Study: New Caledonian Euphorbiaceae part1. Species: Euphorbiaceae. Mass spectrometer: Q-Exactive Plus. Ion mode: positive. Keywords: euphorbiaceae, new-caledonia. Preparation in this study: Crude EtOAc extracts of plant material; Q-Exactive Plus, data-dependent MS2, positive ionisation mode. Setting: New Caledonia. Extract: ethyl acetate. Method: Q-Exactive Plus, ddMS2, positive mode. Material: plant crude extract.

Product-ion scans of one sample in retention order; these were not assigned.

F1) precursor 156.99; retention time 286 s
53.9398 2
72.9377 3
73.9380 1
74.9380 32
78.9974 5
90.9479 1
92.9484 10
97.0078 10
106.9921 25
110.0713 4
113.9638 3
114.9663 2
115.9641 100
116.9732 2
125.0025 31
126.9555 3
133.9504 2
133.9745 21

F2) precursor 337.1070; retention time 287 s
129.0699 6
135.0438 100
173.0602 19
178.9458 6
185.0597 39
187.0745 20
215.0691 6
219.0803 7
231.0798 23
237.0543 26
259.0742 7
261.0907 42
266.0585 17
267.0652 35
277.0850 10
279.0647 9
289.0854 66
319.0966 17

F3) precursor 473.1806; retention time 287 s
109.1012 2
119.0860 1
121.1014 1
315.0503 2
327.0497 100
328.0526 12
381.0970 4
399.1071 30
400.1115 2
417.1167 1

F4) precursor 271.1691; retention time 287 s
93.0704 34
95.0860 27
105.0702 35
109.0650 89
113.9638 52
131.0856 26
135.0803 65
143.0853 28
145.1012 33
149.0960 32
155.0855 28
169.1016 30
171.1165 83
195.1168 100
211.1476 39
213.1271 98
229.1587 33
271.1687 27

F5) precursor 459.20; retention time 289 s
119.0857 3
123.0445 8
137.0597 17
163.0392 7
177.0175 12
195.0286 32
223.0969 2
231.0657 15
232.0691 3
233.0812 8
249.0755 68
249.1003 2
250.0794 6
267.0855 20
313.0701 100
314.0737 12
385.1270 21
386.1319 2

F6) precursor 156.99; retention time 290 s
53.9398 2
72.9377 3
73.9381 1
74.9381 33
78.9975 5
92.9485 10
97.0079 9
106.9922 24
110.0715 3
113.9640 2
114.9649 2
115.9642 100
116.9728 2
125.0026 27
126.9555 3
133.9499 1
133.9746 21
156.9905 1

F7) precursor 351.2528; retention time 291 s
64.0110 69
67.0547 44
79.0546 49
81.0703 61
93.0701 100
95.0859 60
105.0698 40
107.0856 83
119.0856 59
121.1013 81
133.1011 84
135.1167 88
137.0595 63
147.1167 79
149.1324 46
159.1170 36
161.1324 65
259.2056 92

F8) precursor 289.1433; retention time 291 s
57.0701 1
81.0698 1
109.0283 1
119.0851 1
177.0180 18
191.0334 1
195.0287 31
196.0316 2
233.0806 100
234.0840 6
251.0913 12
289.1433 18

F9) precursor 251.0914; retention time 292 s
57.0706 10
64.9195 3
81.0704 2
95.0858 2
97.0651 1
177.0180 24
195.0288 41
195.1011 6
204.9282 2
233.0807 100
234.0841 9
251.0913 14

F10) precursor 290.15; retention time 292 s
57.0705 3
81.0704 4
95.0495 4
95.0859 2
107.0493 2
107.0859 2
109.0287 2
119.0858 2
151.0391 4
177.0181 21
178.0214 4
195.0288 35
196.0320 6
233.0807 100
234.0841 32
251.0912 11
252.0941 4
290.1468 8

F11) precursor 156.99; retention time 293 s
53.9397 2
72.9376 2
73.9381 1
74.9380 30
78.9975 4
92.9484 10
97.0079 9
106.9921 23
110.0714 3
113.9639 3
114.9661 2
115.9642 100
116.9732 2
125.0025 28
126.9554 3
133.9507 1
133.9746 20
156.9908 1

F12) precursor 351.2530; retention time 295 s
67.0547 41
79.0546 38
81.0703 58
91.0544 27
93.0702 77
95.0858 45
105.0699 48
107.0857 60
119.0855 67
121.1012 58
133.1010 81
135.1167 69
145.1009 36
147.1165 81
149.1322 39
159.1165 37
161.1322 54
259.2053 100
